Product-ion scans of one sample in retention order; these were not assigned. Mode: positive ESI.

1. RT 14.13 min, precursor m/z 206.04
(120.092 56) (123.080 100)
(124.081 14) (124.090 72)

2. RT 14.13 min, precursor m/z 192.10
(64.930 100) (91.053 47)
(105.073 17)

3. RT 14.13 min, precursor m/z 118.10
(56.052 5) (57.935 9)
(58.064 100) (59.072 39)
(59.929 23) (61.929 10)
(72.940 3) (76.933 20)

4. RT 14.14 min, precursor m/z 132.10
(61.933 8) (62.928 100)
(63.928 5) (72.938 3)
(90.902 9) (90.908 6)
(90.936 9) (102.957 12)
(103.957 24)

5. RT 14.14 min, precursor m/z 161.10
(77.041 40) (91.051 27)
(105.070 29) (121.066 22)
(128.056 20) (133.065 39)
(144.087 19) (145.082 19)
(146.077 85) (161.098 100)

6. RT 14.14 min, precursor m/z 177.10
(57.934 11) (59.931 11)
(65.040 26) (91.057 9)
(94.901 78) (98.962 5)
(128.961 21) (135.925 60)
(149.025 100)

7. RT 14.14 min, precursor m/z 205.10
(81.067 2) (95.082 2)
(116.948 3) (123.078 100)
(128.057 4) (145.105 4)
(149.019 14)

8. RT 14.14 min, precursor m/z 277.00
(57.069 6) (105.073 4)
(131.085 6) (159.081 6)
(159.115 11) (179.104 13)
(183.115 6) (217.164 6)
(219.144 6) (235.170 100)

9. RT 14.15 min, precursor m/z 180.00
(108.087 100) (138.967 38)

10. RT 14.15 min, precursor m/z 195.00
(65.038 11) (77.037 32)
(93.035 14) (95.048 66)
(121.028 51) (123.082 12)
(139.041 12) (149.059 56)
(163.074 9) (167.069 100)

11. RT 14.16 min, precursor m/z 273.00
(228.187 100)

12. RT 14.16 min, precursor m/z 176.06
(93.897 100) (119.090 84)
(130.067 29) (145.087 62)

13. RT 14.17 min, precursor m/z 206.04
(57.934 40) (73.029 45)
(124.083 73) (160.036 100)
(160.095 100)

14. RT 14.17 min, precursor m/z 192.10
(174.146 100)

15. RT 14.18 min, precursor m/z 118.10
(55.935 5) (58.065 100)
(59.072 21) (59.930 19)
(61.927 9) (71.929 4)
(72.935 13) (76.933 18)
(89.936 3) (98.961 5)

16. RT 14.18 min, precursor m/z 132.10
(61.928 22) (62.930 100)
(63.928 3) (72.927 10)
(72.936 3) (73.942 5)
(90.903 11) (102.955 8)
(103.959 49)

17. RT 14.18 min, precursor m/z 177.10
(59.932 8) (65.041 17)
(93.031 17) (94.899 65)
(100.959 22) (117.074 16)
(121.028 12) (135.927 45)
(149.023 100) (177.097 10)

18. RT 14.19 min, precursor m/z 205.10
(67.051 9) (77.041 5)
(91.058 10) (95.088 2)
(107.095 3) (117.962 5)
(123.081 100) (146.063 7)
(149.029 5)

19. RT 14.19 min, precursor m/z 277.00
(57.070 9) (131.084 3)
(159.078 3) (159.115 6)
(173.132 2) (179.105 17)
(183.113 2) (217.160 4)
(219.136 4) (235.169 100)

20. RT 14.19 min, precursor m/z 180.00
(108.078 100) (137.963 38)
(162.047 41)

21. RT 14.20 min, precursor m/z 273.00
(95.084 19) (164.871 100)
(168.864 51) (245.226 91)

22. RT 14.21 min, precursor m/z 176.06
(91.058 30) (133.096 24)
(146.095 100)

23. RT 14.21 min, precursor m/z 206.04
(86.063 24) (123.080 85)
(124.085 100) (165.114 66)

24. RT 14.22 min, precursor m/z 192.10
(192.097 100)

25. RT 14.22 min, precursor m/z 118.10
(55.933 8) (57.940 8)
(58.065 100) (59.072 29)
(59.930 24) (61.927 7)
(71.928 9) (72.938 6)
(76.932 21) (86.096 5)

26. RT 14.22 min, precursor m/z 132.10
(61.927 12) (62.928 100)
(71.929 11) (90.900 4)
(90.939 4) (102.953 13)
(103.957 34)

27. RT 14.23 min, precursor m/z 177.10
(91.053 58) (94.900 93)
(115.048 15) (119.092 15)
(135.924 84) (149.021 100)
(159.080 34)

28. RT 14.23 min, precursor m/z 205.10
(67.055 9) (77.040 3)
(95.089 8) (119.089 4)
(123.081 100) (127.054 4)
(135.076 2) (149.024 27)
(159.071 5) (163.107 5)

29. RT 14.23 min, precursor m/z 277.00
(57.074 16) (121.026 12)
(123.113 9) (128.063 12)
(143.086 10) (159.078 7)
(179.106 26) (231.175 8)
(235.166 100)

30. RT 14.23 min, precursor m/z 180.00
(104.057 74) (108.080 100)

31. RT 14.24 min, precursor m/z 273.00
(83.086 38) (107.087 22)
(141.867 100) (228.216 63)

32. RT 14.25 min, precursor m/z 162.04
(57.934 20) (58.941 9)
(72.046 4) (73.029 100)
(91.053 5) (99.968 10)
(115.961 10) (116.066 49)
(134.078 11) (146.096 43)

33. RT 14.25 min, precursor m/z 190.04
(116.056 29) (144.053 33)
(148.905 100) (160.111 35)

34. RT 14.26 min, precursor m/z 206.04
(73.031 31) (124.084 100)
(160.094 61) (163.136 31)

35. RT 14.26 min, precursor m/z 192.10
(64.936 100) (91.050 59)

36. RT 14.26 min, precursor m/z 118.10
(55.935 4) (57.935 4)
(58.066 100) (59.074 21)
(59.929 11) (61.927 17)
(72.936 14) (76.932 18)
(89.936 5) (98.961 10)

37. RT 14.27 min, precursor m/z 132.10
(61.929 19) (62.929 100)
(72.928 5) (73.937 5)
(90.901 14) (102.955 18)
(103.955 31)

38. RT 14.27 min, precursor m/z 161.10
(77.040 8) (89.042 41)
(91.054 23) (133.069 100)
(144.078 6) (146.085 40)
(161.097 92)

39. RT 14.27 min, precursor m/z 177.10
(57.933 18) (59.929 7)
(65.039 19) (91.055 90)
(94.903 52) (135.921 14)
(135.930 10) (147.040 7)
(149.028 100) (159.079 66)

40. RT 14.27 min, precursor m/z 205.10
(93.033 6) (121.032 11)
(123.079 100) (149.024 69)

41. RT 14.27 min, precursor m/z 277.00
(57.070 29) (57.933 26)
(115.053 37) (143.089 31)
(189.125 12) (207.169 25)
(207.982 50) (235.169 100)
(261.086 55)

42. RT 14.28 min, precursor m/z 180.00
(92.963 88) (119.081 100)
(134.100 27)

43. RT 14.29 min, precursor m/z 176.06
(147.088 96) (160.113 100)

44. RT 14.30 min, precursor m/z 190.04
(160.109 100)

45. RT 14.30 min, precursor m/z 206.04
(73.028 11) (123.079 11)
(123.088 28) (124.081 29)
(132.044 22) (149.025 47)
(149.035 8) (150.027 100)
(160.096 8)

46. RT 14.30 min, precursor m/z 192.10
(134.093 91) (160.906 100)

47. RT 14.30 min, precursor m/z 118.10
(55.934 7) (57.935 2)
(58.065 100) (59.073 28)
(59.930 17) (61.926 12)
(71.926 7) (72.935 19)
(76.934 25) (98.959 4)

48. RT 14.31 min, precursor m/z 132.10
(61.929 5) (62.929 100)
(63.928 9) (72.932 4)
(103.954 16) (103.960 8)
(103.973 5)

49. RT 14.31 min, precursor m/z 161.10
(74.936 5) (115.055 25)
(118.046 6) (133.064 100)
(142.958 27) (146.081 70)

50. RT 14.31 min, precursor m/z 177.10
(65.036 21) (72.937 19)
(91.055 58) (94.898 100)
(121.029 12) (135.924 98)
(135.933 18) (149.025 65)
(159.122 38) (177.100 30)

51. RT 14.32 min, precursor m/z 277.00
(105.064 16) (122.969 33)
(123.979 22) (128.060 18)
(178.963 40) (179.964 22)
(206.972 26) (207.976 100)
(264.028 20) (264.041 26)

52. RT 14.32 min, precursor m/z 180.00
(77.038 100)

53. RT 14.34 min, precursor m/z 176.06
(92.901 38) (93.902 26)
(160.111 100) (161.124 67)

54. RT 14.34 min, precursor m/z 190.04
(160.113 100)

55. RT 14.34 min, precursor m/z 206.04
(73.027 15) (123.081 100)
(124.085 67)

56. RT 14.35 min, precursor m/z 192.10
(57.933 45) (128.056 100)

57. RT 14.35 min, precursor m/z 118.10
(55.935 7) (56.051 3)
(58.065 100) (59.071 28)
(59.930 38) (61.930 7)
(72.935 18) (76.933 33)

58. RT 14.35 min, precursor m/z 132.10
(61.927 17) (62.928 100)
(63.928 5) (102.952 4)
(103.958 41)

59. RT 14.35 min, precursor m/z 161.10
(57.934 16) (61.929 6)
(77.041 25) (90.047 7)
(105.070 43) (117.072 15)
(133.064 100) (146.084 64)
(161.103 94)

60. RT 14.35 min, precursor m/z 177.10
(57.936 6) (65.037 12)
(91.058 33) (94.895 5)
(94.902 18) (115.053 8)
(135.925 53) (149.025 100)

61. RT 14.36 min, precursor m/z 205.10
(121.033 3) (123.080 100)
(142.073 3) (149.023 50)

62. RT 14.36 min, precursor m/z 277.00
(57.066 58) (124.998 26)
(147.080 37) (158.971 29)
(160.115 20) (183.035 42)
(206.973 100)

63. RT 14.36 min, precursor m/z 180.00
(52.937 100)

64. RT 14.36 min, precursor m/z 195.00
(65.038 11) (77.040 56)
(81.068 8) (93.037 25)
(95.048 70) (121.027 49)
(149.057 24) (163.073 46)
(167.071 100) (170.830 9)

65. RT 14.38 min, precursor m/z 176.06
(93.905 57) (130.063 100)
(134.927 23) (158.060 73)
(160.114 49)

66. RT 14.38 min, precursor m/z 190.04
(130.071 96) (176.902 100)

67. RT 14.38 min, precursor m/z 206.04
(73.027 22) (124.080 100)
(132.044 59) (160.040 24)

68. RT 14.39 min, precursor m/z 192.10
(129.063 100)

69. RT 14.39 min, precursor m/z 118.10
(55.932 6) (57.934 14)
(58.065 100) (59.072 44)
(59.928 20) (61.928 14)
(71.928 13) (72.936 20)
(76.932 16) (89.943 11)

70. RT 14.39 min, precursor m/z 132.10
(61.925 9) (61.930 3)
(62.929 100) (90.904 15)
(103.953 30)

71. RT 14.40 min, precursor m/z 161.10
(57.935 10) (114.956 17)
(119.081 6) (133.066 48)
(133.104 12) (146.087 83)
(161.098 100)

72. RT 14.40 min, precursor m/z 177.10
(57.930 16) (59.927 24)
(65.038 32) (94.898 100)
(107.088 11) (121.098 34)
(135.918 21) (135.929 61)
(147.093 19) (149.026 64)

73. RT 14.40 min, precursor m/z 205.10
(56.969 5) (65.040 3)
(77.037 4) (101.025 3)
(105.070 10) (123.080 100)
(149.023 13)

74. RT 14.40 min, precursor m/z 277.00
(57.073 30) (77.041 46)
(79.056 35) (121.065 14)
(129.876 59) (183.041 71)
(235.169 100)

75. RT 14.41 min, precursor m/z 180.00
(108.081 66) (136.075 25)
(138.095 100)

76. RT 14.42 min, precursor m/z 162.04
(57.937 12) (70.068 22)
(73.029 100) (73.953 14)
(98.961 29) (99.966 13)
(116.069 16) (116.076 24)
(131.073 11) (146.096 23)

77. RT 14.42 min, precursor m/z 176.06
(92.902 22) (134.931 13)
(158.043 28) (160.110 100)

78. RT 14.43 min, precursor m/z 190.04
(103.952 89) (131.897 100)

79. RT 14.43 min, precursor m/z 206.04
(123.080 100) (124.087 9)
(160.036 10)

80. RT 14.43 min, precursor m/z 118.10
(55.944 5) (57.890 5)
(58.064 100) (59.073 38)
(59.929 19) (61.926 8)
(71.929 5) (72.936 22)
(76.931 12) (89.936 4)

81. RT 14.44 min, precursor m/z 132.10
(61.925 3) (61.931 3)
(62.928 100) (63.922 7)
(90.908 14) (102.953 5)
(103.957 29)

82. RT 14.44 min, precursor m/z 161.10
(57.937 22) (72.037 25)
(77.040 100) (84.958 14)
(84.968 20) (133.060 17)
(145.076 40) (146.080 40)

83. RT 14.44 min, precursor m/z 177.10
(57.937 15) (59.930 35)
(72.937 8) (91.054 18)
(94.898 69) (121.032 8)
(135.926 100) (149.022 54)
(149.031 12) (159.114 18)

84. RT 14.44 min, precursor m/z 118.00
(55.934 6) (57.937 4)
(58.064 100) (59.073 23)
(59.929 25) (61.925 6)
(71.931 2) (72.935 11)
(76.932 20) (89.939 6)

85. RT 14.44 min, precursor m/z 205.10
(123.080 100) (149.023 25)
(149.037 5)

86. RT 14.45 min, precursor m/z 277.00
(57.935 12) (235.178 100)

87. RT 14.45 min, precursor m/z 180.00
(106.064 100)

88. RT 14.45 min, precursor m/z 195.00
(65.041 11) (77.038 59)
(93.032 13) (95.048 100)
(121.024 21) (121.032 41)
(139.037 17) (149.060 46)
(163.073 25) (167.070 91)

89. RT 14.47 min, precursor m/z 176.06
(93.900 83) (130.058 20)
(130.067 20) (134.929 100)
(145.090 21) (160.117 22)

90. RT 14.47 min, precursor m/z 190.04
(57.935 63) (130.067 48)
(131.898 96) (144.046 100)

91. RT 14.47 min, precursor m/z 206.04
(73.025 26) (120.968 33)
(123.073 50) (123.082 42)
(124.085 100) (132.046 34)

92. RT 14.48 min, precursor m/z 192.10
(73.038 100) (133.062 90)

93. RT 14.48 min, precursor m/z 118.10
(58.065 100) (58.939 3)
(59.074 35) (59.930 21)
(61.925 4) (71.930 20)
(72.935 16) (76.931 18)
(89.937 7)

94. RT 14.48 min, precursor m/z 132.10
(61.929 18) (62.928 100)
(67.934 4) (87.952 2)
(90.906 18) (90.941 2)
(103.955 35)

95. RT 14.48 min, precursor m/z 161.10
(57.935 18) (131.058 9)
(133.068 86) (145.072 47)
(146.077 19) (161.096 100)

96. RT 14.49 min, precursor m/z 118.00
(57.932 5) (58.065 100)
(59.074 23) (59.931 14)
(61.927 14) (72.936 15)
(72.943 3) (76.932 20)
(98.959 9)

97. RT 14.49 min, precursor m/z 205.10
(79.058 8) (123.080 100)
(149.021 14) (149.029 3)

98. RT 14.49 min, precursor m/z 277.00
(67.060 14) (81.073 47)
(111.872 74) (129.880 100)
(199.032 99)

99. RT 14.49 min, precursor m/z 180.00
(93.070 100)

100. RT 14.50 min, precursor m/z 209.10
(79.053 44) (121.077 72)
(132.904 19) (132.911 96)
(149.095 40) (149.907 100)
(153.072 40) (163.074 21)
(177.901 87) (190.945 45)

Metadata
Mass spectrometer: ABI Sciex 5600 TripleTOF
This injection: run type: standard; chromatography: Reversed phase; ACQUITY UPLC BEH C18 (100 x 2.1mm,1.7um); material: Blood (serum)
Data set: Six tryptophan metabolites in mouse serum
